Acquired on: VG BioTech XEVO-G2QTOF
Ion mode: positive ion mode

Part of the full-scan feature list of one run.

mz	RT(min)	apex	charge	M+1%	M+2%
579.191	3.89	2.6e2	-	-	-
182.985	3.89	1.9e2	-	-	-
571.191	3.93	2.3e2	-	-	-
662.234	3.93	2.3e2	-	-	-
588.233	3.93	1.7e2	-	-	-
663.248	3.93	1.5e2	-	-	-
177.049	3.95	4.8e2	-	-	-
1180.426	3.95	3.5e2	-	-	-
355.099	3.95	3.3e2	-	-	-
514.144	3.95	2.4e2	-	-	-
253.144	3.96	4.5e2	-	-	-
834.275	3.98	3.6e2	-	-	-
182.081	3.98	3.5e2	-	-	-
130.965	3.98	2.6e2	-	-	-
135.080	3.98	2.3e2	-	-	-
628.179	3.98	1.6e2	-	-	-
251.135	3.98	1.6e2	-	-	-
427.177	3.98	1.3e2	-	-	-
112.016	3.98	1.2e2	-	-	-
417.153	4.00	4.7e2	-	-	-
173.130	4.00	3.9e2	-	-	-
164.040	4.00	2.2e2	-	-	-
147.115	4.00	2.0e2	-	-	-
348.202	4.00	1.3e2	-	-	-
661.242	4.00	1.3e2	-	-	-
688.263	4.03	3.0e2	-	-	-
163.147	4.03	2.8e2	-	-	-
664.193	4.03	2.4e2	-	-	-
634.237	4.03	1.8e2	-	-	-
580.220	4.03	1.7e2	-	-	-
587.197	4.03	1.6e2	-	-	-
395.168	4.03	1.5e2	-	-	-
171.995	4.03	1.3e2	-	-	-
504.260	4.06	2.0e2	-	-	-
576.276	4.06	2.0e2	-	-	-
535.260	4.06	1.8e2	-	-	-
654.260	4.06	1.6e2	-	-	-
434.273	4.09	2.9e2	-	-	-
427.164	4.09	2.2e2	-	-	-
193.158	4.11	2.9e2	-	-	-
